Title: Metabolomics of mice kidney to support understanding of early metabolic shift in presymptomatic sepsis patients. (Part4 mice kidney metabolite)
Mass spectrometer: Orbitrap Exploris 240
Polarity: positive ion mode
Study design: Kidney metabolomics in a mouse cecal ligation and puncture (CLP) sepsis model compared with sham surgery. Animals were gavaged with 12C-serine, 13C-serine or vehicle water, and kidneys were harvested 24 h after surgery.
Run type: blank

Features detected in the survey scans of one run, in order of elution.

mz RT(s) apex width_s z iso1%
287.222 5 2.5e4 24 - -
298.877 5 2.5e4 9 - -
136.062 6 2.6e4 60 - -
245.186 6 2.8e4 16 - -
137.046 7 3.2e4 62 - -
242.929 8 2.8e4 11 - -
447.836 8 2.8e4 11 - -
117.959 10 4.5e5 7 - -
114.066 11 1.2e5 6 - -
415.846 11 6.5e4 14 - -
171.033 11 3.0e4 23 - -
234.134 11 3.1e4 23 - -
403.860 12 6.9e4 12 - -
476.817 12 4.7e4 11 - -
173.029 13 2.6e5 22 - -
401.866 13 3.4e4 12 - -
160.017 13 2.6e4 28 - -
446.853 13 5.4e4 12 - -
90.055 13 4.9e4 79 - -
271.909 13 3.2e4 31 - -
141.091 13 2.5e4 59 - -
101.107 13 2.4e4 76 - -
466.819 13 2.4e4 29 - -
157.018 14 8.0e4 29 - -
167.972 14 2.8e4 30 - -
161.010 15 5.8e4 34 - -
431.819 16 4.4e5 30 1 20
417.840 16 1.4e5 17 1 18
158.017 16 7.7e4 31 - -
430.823 16 7.0e4 28 - -
160.013 16 5.8e4 29 - -
450.846 16 3.1e4 14 - -
416.844 16 3.4e4 10 - -
499.828 16 2.9e4 14 - -
172.033 16 2.8e4 19 - -
429.824 17 1.2e5 26 - -
485.811 17 7.0e4 24 - -
481.818 17 4.1e4 50 - -
435.814 17 2.4e4 21 - -
448.846 18 3.4e4 25 - -
479.853 18 3.2e4 46 - -
114.066 18 1.1e5 6 - -
136.989 18 3.5e4 14 - -
402.799 18 2.8e4 38 - -
416.816 18 2.8e4 38 - -
484.828 19 9.7e4 49 - -
467.802 19 5.7e4 43 - -
470.812 19 5.6e4 46 - -
99.964 19 5.0e4 23 - -
145.954 19 5.0e4 18 - -
133.959 19 3.8e4 12 - -
488.822 19 3.8e4 13 - -
418.811 20 1.3e5 39 - -
190.988 20 3.8e4 12 - -
422.804 20 3.6e4 46 - -
660.308 20 2.9e4 28 - -
267.896 20 2.8e4 32 - -
127.956 20 2.5e4 4 - -
79.956 21 4.6e5 16 - -
191.972 21 4.4e5 35 - -
264.873 21 4.2e5 42 1 5
263.889 21 3.6e5 17 1 8
104.963 21 3.3e5 15 - -
81.954 21 2.2e5 14 - -
96.982 21 2.1e5 20 - -
88.968 21 1.6e5 10 - -
115.963 21 1.5e5 75 - -
281.899 21 1.2e5 9 - -
98.980 21 1.1e5 12 - -
130.963 21 9.7e4 12 - -
308.900 21 9.6e4 55 - -
103.979 21 9.5e4 14 - -
258.901 21 9.0e4 35 - -
145.967 21 5.8e4 6 - -
164.984 21 5.8e4 21 - -
281.912 21 5.4e4 19 - -
144.983 21 5.2e4 7 - -
148.973 21 4.9e4 10 - -
159.982 21 4.9e4 14 - -
295.892 21 4.8e4 45 - -
192.972 21 4.8e4 32 - -
261.893 21 4.2e4 11 - -
399.804 21 4.1e4 42 - -
205.988 21 3.9e4 17 - -
133.974 21 3.8e4 12 - -
116.962 21 3.7e4 68 - -
152.071 21 3.4e4 61 - -
71.973 21 3.1e4 9 - -
177.993 21 2.6e4 14 - -
642.531 21 2.3e4 14 - -
135.969 21 5.0e5 41 - -
400.801 21 2.0e5 42 1 17
282.883 21 1.5e5 42 - -
97.966 21 1.0e5 22 - -
173.961 21 9.2e4 17 - -
246.862 21 7.8e4 12 - -
464.723 21 6.9e4 9 - -
318.792 21 6.2e4 42 - -
278.889 21 6.2e4 8 - -
122.974 21 5.2e4 17 - -
